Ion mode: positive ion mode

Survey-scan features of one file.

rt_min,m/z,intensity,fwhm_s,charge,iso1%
16.65,468.383,1.0e1,4,-,-
16.66,576.540,2.8e1,5,-,-
16.66,147.939,1.3e1,6,-,-
16.66,706.705,1.0e1,6,-,-
16.66,158.969,8.7e0,4,-,-
16.67,538.518,4.3e1,4,-,-
16.67,554.555,3.0e1,5,-,-
16.67,630.594,2.5e1,6,-,-
16.67,512.507,2.0e1,9,-,-
16.67,609.616,1.8e1,7,-,-
16.67,597.621,1.8e1,3,-,-
16.67,704.682,1.0e1,4,-,-
16.67,584.445,9.1e0,2,-,-
16.68,146.979,4.3e1,10,-,-
16.68,357.265,4.2e1,4,-,-
16.68,217.107,2.9e1,7,-,-
16.68,569.584,1.3e1,3,-,-
16.68,158.959,8.1e0,4,-,-
16.69,646.619,2.8e1,6,-,-
16.69,531.375,2.2e1,4,-,-
16.69,484.383,1.9e1,9,-,-
16.69,567.575,1.8e1,4,-,-
16.69,136.021,1.5e1,18,-,-
16.69,586.525,1.4e1,4,-,-
16.70,445.310,3.8e1,4,-,-
16.70,536.516,2.7e1,6,-,-
16.70,399.316,2.6e1,4,-,-
16.70,150.030,2.3e1,3,-,-
16.70,339.339,1.5e1,4,-,-
16.70,643.613,7.1e0,4,-,-
16.71,580.575,4.3e1,12,-,-
16.71,401.284,3.7e1,5,-,-
16.71,102.130,2.5e1,7,-,-
16.71,574.540,1.9e1,3,-,-
16.71,652.666,1.7e1,5,-,-
16.71,747.557,1.0e1,4,-,-
16.71,517.458,1.0e1,7,-,-
16.72,637.660,1.4e1,5,-,-
16.73,385.288,3.0e1,3,-,-
16.73,561.507,1.5e1,5,-,-
16.73,537.516,1.4e1,3,-,-
16.73,304.971,8.1e0,6,-,-
16.73,102.127,3.0e1,14,-,-
16.73,577.554,2.2e1,5,-,-
16.73,355.279,2.2e1,5,-,-
16.73,372.318,2.2e1,5,-,-
16.73,533.370,1.9e1,4,-,-
16.73,129.991,1.6e1,13,-,-
16.74,662.648,2.8e1,4,-,-
16.74,593.587,2.4e1,5,-,-
16.74,124.086,1.3e1,4,-,-
16.74,542.558,1.2e1,6,-,-
16.74,331.209,1.0e1,4,-,-
16.75,313.241,2.6e1,3,-,-
16.75,616.562,2.1e1,4,-,-
16.75,565.555,1.9e1,6,-,-
16.75,631.118,1.3e1,8,-,-
16.75,482.473,1.0e1,5,-,-
16.76,357.259,4.4e1,15,-,-
16.76,566.570,4.3e1,5,-,-
16.76,608.599,4.1e1,4,-,-
16.76,663.455,2.4e1,6,-,-
16.76,674.647,2.3e1,6,-,-
16.76,560.525,2.2e1,4,-,-
16.76,508.482,2.1e1,2,-,-
16.76,614.169,2.1e1,3,-,-
16.76,625.655,1.4e1,8,-,-
16.76,110.018,9.1e0,10,-,-
16.77,582.580,3.7e1,2,-,-
16.77,604.577,3.7e1,6,-,-
16.77,366.324,1.6e1,5,-,-
16.77,640.218,1.5e1,2,-,-
16.77,663.667,1.4e1,5,-,-
16.78,526.520,2.8e1,4,-,-
16.78,279.162,2.2e1,3,-,-
16.78,139.986,1.5e1,6,-,-
16.78,498.505,1.3e1,4,-,-
16.79,613.181,4.6e1,6,-,-
16.79,445.313,3.9e1,3,-,-
16.79,273.165,2.9e1,6,-,-
16.79,602.561,2.4e1,3,-,-
16.79,548.518,2.3e1,4,-,-
16.79,550.532,3.3e1,2,-,-
16.79,619.424,2.1e1,5,-,-
16.79,751.516,1.8e1,12,-,-
16.79,677.658,1.3e1,4,-,-
16.79,105.955,1.1e1,6,-,-
16.79,633.115,1.1e1,5,-,-
16.80,638.209,2.6e1,8,-,-
16.80,692.702,1.4e1,4,-,-
16.80,505.438,1.2e1,4,-,-
16.80,147.931,1.0e1,6,-,-
16.80,470.460,8.1e0,5,-,-
16.81,534.497,2.3e1,8,-,-
16.81,673.645,1.1e1,7,-,-
16.82,406.332,4.3e1,11,-,-
16.82,578.558,4.2e1,4,-,-
16.82,634.631,4.0e1,5,-,-
16.82,610.612,2.6e1,6,-,-
16.82,102.132,2.1e1,5,-,-
16.82,129.989,1.9e1,7,-,-
16.82,674.664,1.9e1,5,-,-
16.82,715.184,1.0e1,4,-,-
16.83,703.559,1.4e1,6,-,-
16.83,694.476,1.3e1,3,-,-
16.84,624.634,3.1e1,12,-,-
16.84,429.314,2.9e1,4,-,-
16.84,662.650,2.2e1,6,-,-
16.84,636.638,3.5e1,7,-,-
16.84,526.429,1.7e1,5,-,-
16.84,424.365,1.6e1,5,-,-
16.84,521.476,1.4e1,5,-,-
16.84,147.937,1.0e1,4,-,-
16.85,141.958,4.1e1,7,-,-
16.85,564.544,3.6e1,7,-,-
16.85,590.566,3.3e1,3,-,-
16.85,102.092,2.1e1,4,-,-
16.85,684.648,1.8e1,9,-,-
16.85,553.550,1.7e1,12,-,-
16.85,690.700,1.2e1,4,-,-
16.85,124.088,1.2e1,12,-,-
16.86,399.299,2.5e1,3,-,-
16.86,603.557,1.4e1,6,-,-
16.87,406.329,4.7e1,13,1,42
16.87,605.418,3.5e1,4,-,-
16.87,588.550,2.8e1,5,-,-
16.87,567.560,2.7e1,6,-,-
16.87,619.580,2.6e1,5,-,-
16.87,677.487,2.0e1,7,-,-
16.87,556.553,1.6e1,7,-,-
16.87,701.575,1.4e1,5,-,-
16.87,733.543,1.2e1,3,-,-
16.88,414.270,4.9e1,9,-,-
16.88,632.606,4.0e1,4,-,-
16.88,595.588,2.7e1,5,-,-
16.88,803.531,1.5e1,8,-,-
16.88,631.593,1.4e1,3,-,-
16.89,568.575,3.8e1,6,-,-
16.89,576.539,3.0e1,5,-,-
16.89,546.498,3.0e1,9,-,-
16.89,250.176,1.6e1,3,-,-
16.90,445.324,2.7e1,7,-,-
16.90,659.613,1.8e1,2,-,-
16.90,358.269,1.2e1,6,-,-
16.90,636.628,3.3e1,8,-,-
16.90,129.992,2.0e1,9,-,-
16.91,622.623,3.9e1,7,-,-
16.91,512.512,2.2e1,6,-,-
16.91,647.616,2.1e1,4,-,-
16.91,649.652,1.7e1,3,-,-
16.91,575.516,1.2e1,4,-,-
16.92,620.599,4.6e1,9,-,-
16.92,663.459,3.3e1,4,-,-
16.92,600.543,2.2e1,7,-,-
16.92,529.420,1.8e1,5,-,-
16.92,498.494,1.8e1,5,-,-
16.92,749.523,1.3e1,4,-,-
16.92,703.553,1.2e1,8,-,-
16.92,112.014,1.0e1,8,-,-
16.93,141.962,3.9e1,8,-,-
16.93,313.232,3.3e1,9,-,-
16.93,664.656,2.6e1,4,-,-
16.93,628.583,2.2e1,8,-,-
16.93,103.955,1.8e1,6,-,-
16.93,112.090,1.7e1,6,-,-
16.94,538.531,4.8e1,15,-,-
16.94,656.609,2.6e1,4,-,-
16.94,674.651,1.9e1,7,-,-
16.94,261.133,1.8e1,4,-,-
16.94,473.338,1.7e1,7,-,-
16.95,621.609,2.9e1,7,-,-
16.95,676.659,2.5e1,6,-,-
16.95,605.575,2.3e1,6,-,-
16.95,503.114,1.6e1,4,-,-
16.95,250.182,1.4e1,4,-,-
16.95,695.485,1.4e1,4,-,-
16.95,519.436,1.5e1,4,-,-
16.95,694.474,1.2e1,3,-,-
16.95,659.632,1.1e1,4,-,-
16.95,522.148,9.1e0,4,-,-
16.96,401.285,4.3e1,7,-,-
16.96,385.297,3.2e1,8,-,-
16.96,525.512,1.8e1,7,-,-
16.96,708.484,1.3e1,4,-,-
16.96,523.492,1.2e1,5,-,-
16.96,171.148,7.8e0,7,-,-
16.97,524.521,2.6e1,6,-,-
16.97,685.431,2.5e1,4,-,-
16.97,359.245,1.5e1,5,-,-
16.98,663.475,3.7e1,5,-,-
16.98,496.470,2.6e1,6,-,-
16.98,565.541,2.3e1,10,-,-
16.98,484.391,1.6e1,3,-,-
16.98,572.509,1.6e1,6,-,-
16.98,111.021,1.6e1,3,-,-
16.99,503.390,1.5e1,5,-,-
17.00,646.617,3.9e1,15,-,-
17.00,170.099,1.2e1,5,-,-
17.01,401.295,4.0e1,5,-,-
17.01,765.478,3.9e1,5,-,-
